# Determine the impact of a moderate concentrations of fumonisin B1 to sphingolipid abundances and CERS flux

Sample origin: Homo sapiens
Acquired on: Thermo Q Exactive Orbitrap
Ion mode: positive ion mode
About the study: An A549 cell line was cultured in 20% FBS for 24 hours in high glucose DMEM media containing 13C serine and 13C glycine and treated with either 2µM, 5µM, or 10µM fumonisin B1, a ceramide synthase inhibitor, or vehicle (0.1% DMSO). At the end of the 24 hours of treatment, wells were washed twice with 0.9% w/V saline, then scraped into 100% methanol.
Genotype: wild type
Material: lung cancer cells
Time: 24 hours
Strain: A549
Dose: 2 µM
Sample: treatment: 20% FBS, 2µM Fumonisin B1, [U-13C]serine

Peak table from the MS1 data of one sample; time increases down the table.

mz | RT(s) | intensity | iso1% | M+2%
976.746 | 997 | 3.1e5 | 34 | -
668.576 | 997 | 1.6e5 | 69 | -
652.603 | 998 | 1.8e6 | 48 | 12
1277.261 | 999 | 1.8e5 | - | -
899.781 | 999 | 1.8e5 | - | -
934.872 | 1000 | 3.5e5 | - | -
883.763 | 1001 | 5.5e5 | - | -
577.520 | 1002 | 1.2e6 | 38 | -
933.869 | 1002 | 1.0e6 | - | -
898.736 | 1002 | 4.2e5 | - | -
931.774 | 1002 | 4.9e5 | 70 | 23
1014.944 | 1002 | 2.4e5 | - | -
971.749 | 1002 | 2.3e5 | - | -
937.821 | 1002 | 2.3e5 | - | -
1068.350 | 1002 | 1.8e5 | - | -
955.774 | 1003 | 7.9e5 | 66 | -
605.551 | 1003 | 2.9e5 | - | -
1270.217 | 1003 | 2.3e5 | 78 | 58
1069.352 | 1003 | 2.0e5 | 96 | 55
1461.056 | 1004 | 5.7e5 | - | -
1466.010 | 1005 | 3.1e5 | 81 | -
906.813 | 1005 | 1.9e5 | 75 | -
957.780 | 1005 | 1.8e5 | - | -
905.758 | 1005 | 1.8e5 | 68 | -
900.803 | 1006 | 1.0e6 | - | -
1462.059 | 1006 | 5.3e5 | - | -
1264.177 | 1006 | 1.5e5 | 72 | -
972.753 | 1007 | 1.6e5 | - | -
1263.174 | 1007 | 2.0e5 | - | -
969.837 | 1008 | 3.3e5 | - | -
1463.062 | 1008 | 2.5e5 | 39 | -
965.837 | 1008 | 1.9e5 | - | -
1444.029 | 1008 | 1.8e5 | 82 | -
970.840 | 1010 | 2.3e5 | - | -
712.646 | 1011 | 3.2e5 | - | -
962.912 | 1011 | 3.1e5 | - | -
903.762 | 1011 | 2.0e5 | - | -
1431.005 | 1011 | 2.0e5 | - | -
721.669 | 1011 | 1.9e5 | - | -
1472.962 | 1012 | 2.2e5 | - | -
964.834 | 1012 | 2.5e5 | - | -
713.649 | 1012 | 1.6e5 | - | -
1427.995 | 1013 | 1.6e6 | 75 | 35
1406.013 | 1013 | 7.1e5 | 90 | 45
1449.977 | 1013 | 4.8e5 | 86 | 45
902.759 | 1013 | 3.2e5 | - | -
1471.959 | 1013 | 2.0e5 | - | -
1500.075 | 1015 | 2.6e5 | - | -
695.574 | 1015 | 1.5e6 | - | -
711.548 | 1015 | 2.4e5 | 53 | -
697.581 | 1015 | 2.2e5 | - | -
963.916 | 1015 | 2.0e5 | - | -
612.593 | 1015 | 1.9e5 | - | -
884.770 | 1015 | 1.6e5 | - | -
720.666 | 1016 | 3.2e5 | - | -
696.578 | 1017 | 7.5e5 | - | -
1499.071 | 1018 | 2.8e5 | - | -
908.772 | 1020 | 9.9e5 | - | -
1573.432 | 1020 | 8.1e5 | 114 | 102
834.756 | 1021 | 7.2e5 | - | -
1572.432 | 1021 | 5.2e5 | - | -
910.778 | 1021 | 2.0e5 | - | -
951.742 | 1021 | 2.0e5 | - | -
808.776 | 1021 | 1.7e5 | - | -
909.775 | 1023 | 6.6e5 | - | -
1578.429 | 1023 | 2.2e5 | - | -
1576.430 | 1023 | 6.7e5 | - | -
835.759 | 1023 | 4.1e5 | - | -
698.667 | 1024 | 3.1e5 | 43 | -
703.622 | 1024 | 2.4e5 | 42 | -
913.727 | 1024 | 1.6e5 | 66 | -
663.629 | 1024 | 2.5e5 | 53 | -
550.593 | 1024 | 1.9e5 | 50 | -
946.787 | 1025 | 1.4e6 | 71 | 24
1577.430 | 1025 | 3.9e5 | - | -
1432.029 | 1025 | 3.8e5 | - | -
882.792 | 1026 | 3.2e5 | 61 | -
929.778 | 1026 | 1.8e5 | - | -
1455.015 | 1027 | 5.7e5 | 47 | 17
1449.056 | 1027 | 1.3e6 | 92 | 44
1475.993 | 1027 | 2.4e5 | 87 | 59
882.735 | 1028 | 1.9e5 | 65 | -
1454.011 | 1028 | 6.4e5 | - | -
1433.033 | 1028 | 3.6e5 | 41 | 17
839.790 | 1029 | 3.8e5 | - | -
1001.758 | 1031 | 2.4e5 | 87 | 29
996.803 | 1032 | 2.0e6 | 72 | 25
864.803 | 1032 | 5.1e5 | - | -
724.682 | 1032 | 5.1e5 | 51 | 13
928.775 | 1032 | 2.9e5 | - | -
922.787 | 1033 | 1.4e6 | 63 | 25
838.787 | 1033 | 4.8e5 | - | -
729.637 | 1033 | 3.5e5 | 45 | 12
371.163 | 1033 | 2.3e5 | - | -
689.645 | 1033 | 3.0e5 | 49 | 16
1202.337 | 1034 | 1.4e6 | 112 | 108
865.806 | 1035 | 3.3e5 | 32 | -
927.743 | 1035 | 2.2e5 | - | -
790.838 | 1036 | 1.7e5 | 60 | -
1052.866 | 1038 | 1.8e5 | - | -
